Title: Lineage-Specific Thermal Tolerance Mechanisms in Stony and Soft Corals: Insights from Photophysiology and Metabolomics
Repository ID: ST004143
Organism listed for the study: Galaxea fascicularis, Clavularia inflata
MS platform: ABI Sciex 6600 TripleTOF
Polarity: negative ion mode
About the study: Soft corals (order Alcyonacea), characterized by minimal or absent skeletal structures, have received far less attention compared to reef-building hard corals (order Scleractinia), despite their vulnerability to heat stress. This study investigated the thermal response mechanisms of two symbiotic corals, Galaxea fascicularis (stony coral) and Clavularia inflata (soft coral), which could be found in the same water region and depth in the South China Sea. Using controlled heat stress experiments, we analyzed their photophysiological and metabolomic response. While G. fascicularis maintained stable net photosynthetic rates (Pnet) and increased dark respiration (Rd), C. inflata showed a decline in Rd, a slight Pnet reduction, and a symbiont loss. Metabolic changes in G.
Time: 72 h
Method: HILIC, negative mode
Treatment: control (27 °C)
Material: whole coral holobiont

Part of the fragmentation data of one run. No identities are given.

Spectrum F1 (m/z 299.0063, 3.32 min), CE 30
Major | 59.015; 173.012; 217.004
Moderate | 156.981
Minor | 223.033

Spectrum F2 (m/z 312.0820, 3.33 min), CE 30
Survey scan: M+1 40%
Major | 59.016; 142.052; 125.036; 111.016; 61.988

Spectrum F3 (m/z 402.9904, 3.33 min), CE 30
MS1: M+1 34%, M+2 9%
Major | 343.013; 202.983; 59.015
Moderate | 215.027

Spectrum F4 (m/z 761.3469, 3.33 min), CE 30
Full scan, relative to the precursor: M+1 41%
Major | 761.351; 303.237
Moderate | 397.146; 701.367; 397.124
Minor | 415.139; 327.242; 61.989

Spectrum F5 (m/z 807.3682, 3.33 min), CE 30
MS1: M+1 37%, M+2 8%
Major | 747.344
Moderate | 409.233

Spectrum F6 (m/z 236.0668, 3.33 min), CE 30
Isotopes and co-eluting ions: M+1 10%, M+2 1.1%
Major | 227.226; 225.256; 227.003; 226.065
Moderate | 225.865; 61.990; 41.999

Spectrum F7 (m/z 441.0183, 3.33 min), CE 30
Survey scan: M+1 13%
Major | 217.003
Moderate | 397.249; 359.018; 173.011

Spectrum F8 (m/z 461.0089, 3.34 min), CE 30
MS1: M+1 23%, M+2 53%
Major | 300.978; 318.999; 400.979; 317.998; 284.974
Moderate | 318.977; 303.018; 59.011
Minor | 358.972; 159.013; 316.989

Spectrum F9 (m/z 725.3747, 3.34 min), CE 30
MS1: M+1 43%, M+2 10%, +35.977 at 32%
Major | 397.130; 327.230
Moderate | 415.146
Minor | 283.242; 235.083; 725.374; 681.406

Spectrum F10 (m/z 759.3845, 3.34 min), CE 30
Major | 397.131; 415.145; 301.213; 699.358
Moderate | 699.334; 397.106
Minor | 397.156; 397.167

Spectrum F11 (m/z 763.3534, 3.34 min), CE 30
Major | 763.362
Moderate | 397.135; 304.236; 397.123
Minor | 415.146; 305.255

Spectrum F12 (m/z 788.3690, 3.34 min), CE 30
Major | 61.988
Moderate | 656.442; 701.396; 416.161; 328.243
Minor | 418.147

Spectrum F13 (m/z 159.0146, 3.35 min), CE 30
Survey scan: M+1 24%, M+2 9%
Major | 59.013
Moderate | 99.925; 116.931
Minor | 123.906

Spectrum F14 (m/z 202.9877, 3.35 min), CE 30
Major | 59.014

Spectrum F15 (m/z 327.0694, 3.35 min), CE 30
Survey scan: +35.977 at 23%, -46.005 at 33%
Major | 210.027
Moderate | 61.988; 42.002; 44.999

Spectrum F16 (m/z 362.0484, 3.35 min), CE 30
Major | 217.001
Moderate | 141.013; 61.990

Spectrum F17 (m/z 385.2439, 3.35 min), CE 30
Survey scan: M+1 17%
Major | 228.173; 115.083; 59.016

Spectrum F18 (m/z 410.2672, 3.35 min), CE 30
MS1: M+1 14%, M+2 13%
Major | 349.209

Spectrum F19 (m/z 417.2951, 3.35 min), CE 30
Major | 59.014; 356.981; 274.943
Moderate | 102.056; 398.990

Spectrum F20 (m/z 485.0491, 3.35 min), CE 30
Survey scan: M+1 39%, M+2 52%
Major | 201.020
Moderate | 269.008; 343.035
Minor | 61.989

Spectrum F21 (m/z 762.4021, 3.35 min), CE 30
Major | 659.213; 702.388; 61.989
Moderate | 397.140

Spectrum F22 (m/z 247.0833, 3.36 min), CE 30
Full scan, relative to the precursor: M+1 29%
Major | 43.002

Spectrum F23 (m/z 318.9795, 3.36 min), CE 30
Major | 176.975; 161.005; 258.957; 59.015; 117.019
Moderate | 176.965; 158.958

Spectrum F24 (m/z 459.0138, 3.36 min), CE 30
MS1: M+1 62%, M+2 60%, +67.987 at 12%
Major | 301.024; 414.972; 298.995; 201.027
Moderate | 301.045

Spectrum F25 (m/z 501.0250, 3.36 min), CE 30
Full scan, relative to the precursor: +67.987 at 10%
Major | 217.002; 359.014
Moderate | 366.984; 471.296
Minor | 400.966; 201.026

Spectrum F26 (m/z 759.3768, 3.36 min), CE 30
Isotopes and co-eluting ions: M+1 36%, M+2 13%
Major | 397.130; 301.216; 699.337
Moderate | 415.137; 415.152; 699.362; 705.396; 699.430
Minor | 235.085; 89.027; 699.382; 397.153

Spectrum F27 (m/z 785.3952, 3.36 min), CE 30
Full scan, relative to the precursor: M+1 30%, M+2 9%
Major | 397.133; 725.356; 415.148; 725.382; 327.234
Moderate | 397.111
Minor | 305.105; 301.213; 179.055

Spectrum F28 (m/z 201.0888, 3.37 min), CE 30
Major | 59.015

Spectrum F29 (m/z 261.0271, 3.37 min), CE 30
Major | 201.005; 96.960

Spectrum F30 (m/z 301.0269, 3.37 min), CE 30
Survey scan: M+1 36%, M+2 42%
Major | 159.017; 59.015; 201.028
Moderate | 157.036; 141.003; 115.025
Minor | 241.010
